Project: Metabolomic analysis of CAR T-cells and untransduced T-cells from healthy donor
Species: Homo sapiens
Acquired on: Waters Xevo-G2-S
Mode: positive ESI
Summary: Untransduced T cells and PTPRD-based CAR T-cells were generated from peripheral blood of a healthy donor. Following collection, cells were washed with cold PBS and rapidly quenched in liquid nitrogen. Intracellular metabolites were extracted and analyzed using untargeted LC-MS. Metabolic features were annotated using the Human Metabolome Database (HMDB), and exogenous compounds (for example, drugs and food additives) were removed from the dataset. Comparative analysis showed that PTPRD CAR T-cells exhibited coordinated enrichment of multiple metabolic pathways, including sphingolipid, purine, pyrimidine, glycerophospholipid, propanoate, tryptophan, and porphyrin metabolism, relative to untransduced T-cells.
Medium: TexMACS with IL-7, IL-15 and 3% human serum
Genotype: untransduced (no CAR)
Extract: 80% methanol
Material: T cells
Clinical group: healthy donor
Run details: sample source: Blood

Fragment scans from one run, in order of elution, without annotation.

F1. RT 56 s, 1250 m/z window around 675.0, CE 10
85.0   15
136.1   100
164.9   39
283.1   14
288.9   13
348.1   18
370.1   13
374.1   29
392.1   30
414.1   25

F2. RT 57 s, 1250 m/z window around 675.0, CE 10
81.0   18
136.1   100
164.9   87
180.9   27
186.9   24
283.1   31
288.9   30
374.1   33
392.1   29
414.1   32

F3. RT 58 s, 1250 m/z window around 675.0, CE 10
81.0   21
136.1   49
164.9   100
180.9   33
186.9   31
244.9   16
283.1   35
288.9   34
304.9   18
374.1   17

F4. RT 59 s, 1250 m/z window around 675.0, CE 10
81.0   22
99.0   18
136.1   38
164.9   100
180.9   33
186.9   32
201.1   19
279.1   21
283.1   35
288.9   31

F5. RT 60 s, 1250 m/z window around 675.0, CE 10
81.0   23
99.0   18
136.1   44
164.9   100
180.9   32
186.9   31
201.1   23
279.1   26
283.1   36
288.9   31

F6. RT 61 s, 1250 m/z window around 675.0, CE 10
81.0   22
99.0   18
136.1   53
164.9   100
180.9   32
186.9   30
201.1   23
279.1   27
283.1   37
288.9   30

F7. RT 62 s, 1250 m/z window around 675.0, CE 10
136.1   77
164.9   100
180.9   30
186.9   27
201.1   24
279.1   27
283.1   39
288.9   28
374.1   20
414.1   21

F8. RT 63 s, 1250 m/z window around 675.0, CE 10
136.1   100
164.9   87
180.9   23
186.9   21
201.1   24
279.1   27
283.1   35
288.9   21
374.1   26
392.1   23

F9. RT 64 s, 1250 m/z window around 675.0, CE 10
81.0   16
136.1   100
164.9   74
180.9   21
186.9   16
201.1   27
279.1   30
283.1   33
374.1   28
392.1   19

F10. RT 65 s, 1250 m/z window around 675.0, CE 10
81.0   17
118.9   18
136.1   100
136.9   17
152.1   20
164.9   60
201.1   27
279.1   32
283.1   28
374.1   33

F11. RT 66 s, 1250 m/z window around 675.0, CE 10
118.9   20
136.1   100
152.1   28
155.0   25
164.9   41
201.1   27
279.1   29
283.1   22
330.1   24
374.1   39

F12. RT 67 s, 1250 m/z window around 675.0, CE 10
118.9   21
136.1   100
136.9   20
152.1   32
155.0   29
164.9   24
201.1   27
279.1   28
330.1   64
374.1   53

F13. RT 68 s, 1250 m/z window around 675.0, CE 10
91.1   38
136.1   100
137.1   45
152.1   26
155.0   35
179.1   27
215.0   32
308.1   27
330.1   95
374.1   35

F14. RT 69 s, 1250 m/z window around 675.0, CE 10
77.0   21
91.1   67
119.1   43
123.1   35
136.1   100
137.1   60
155.0   24
215.0   36
237.0   20
330.1   39

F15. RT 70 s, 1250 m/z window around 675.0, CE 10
91.1   44
118.9   22
119.1   32
123.1   25
136.1   100
137.1   40
155.0   24
215.0   26
279.1   23
330.1   24

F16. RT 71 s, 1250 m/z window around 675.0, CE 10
91.1   19
118.9   36
136.1   100
136.9   34
137.1   27
152.1   19
155.0   17
164.9   19
201.1   30
279.1   33

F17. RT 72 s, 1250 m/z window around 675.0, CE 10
85.0   20
118.9   42
136.1   100
136.9   38
137.1   24
152.1   17
164.9   19
201.1   28
239.1   17
279.1   34

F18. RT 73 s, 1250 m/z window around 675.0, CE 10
85.0   23
118.9   48
136.1   100
136.9   43
137.1   26
152.1   18
164.9   19
201.1   35
239.1   17
279.1   38

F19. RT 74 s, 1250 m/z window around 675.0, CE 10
85.0   26
118.9   52
136.1   100
136.9   47
137.1   31
152.1   19
164.9   19
201.1   40
239.1   20
279.1   43

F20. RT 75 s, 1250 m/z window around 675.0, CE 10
85.0   27
118.9   53
121.0   17
136.1   100
136.9   47
137.1   31
152.1   21
201.1   38
239.1   18
279.1   46

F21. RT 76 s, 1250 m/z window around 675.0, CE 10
85.0   31
118.9   56
121.0   20
136.1   100
136.9   50
137.1   32
152.1   19
201.1   42
239.1   18
279.1   47

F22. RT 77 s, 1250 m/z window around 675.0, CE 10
85.0   31
118.9   59
121.0   21
136.1   100
136.9   52
137.1   29
152.1   20
201.1   43
239.1   18
279.1   47

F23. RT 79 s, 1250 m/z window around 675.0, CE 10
85.0   34
118.9   60
121.0   23
136.1   100
136.9   52
137.1   26
152.1   20
201.1   42
239.1   18
279.1   50

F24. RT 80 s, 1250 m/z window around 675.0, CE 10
85.0   37
118.9   62
121.0   24
123.0   19
136.1   100
136.9   54
152.1   22
201.1   47
239.1   18
279.1   54

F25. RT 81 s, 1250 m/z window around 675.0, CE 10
85.0   36
118.9   60
121.0   26
123.0   20
136.1   100
136.9   52
152.1   22
201.1   44
252.1   20
279.1   55

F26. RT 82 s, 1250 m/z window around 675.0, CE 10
85.0   38
118.9   59
121.0   23
123.0   21
136.1   100
136.9   53
152.1   24
201.1   49
252.1   24
279.1   56

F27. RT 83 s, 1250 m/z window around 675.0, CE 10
85.0   38
118.9   59
121.0   25
123.0   22
136.1   100
136.9   51
152.1   27
201.1   53
252.1   25
279.1   60

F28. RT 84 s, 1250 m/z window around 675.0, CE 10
85.0   42
118.9   56
121.0   26
123.0   25
136.1   100
136.9   50
152.1   27
201.1   50
252.1   25
279.1   60

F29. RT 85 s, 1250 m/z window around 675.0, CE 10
85.0   45
118.9   64
121.0   29
123.0   27
136.1   100
136.9   57
152.1   32
201.1   55
252.1   30
279.1   64

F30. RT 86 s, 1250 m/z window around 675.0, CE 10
85.0   48
118.9   66
121.0   31
123.0   29
136.1   100
136.9   58
152.1   33
201.1   59
252.1   32
279.1   67
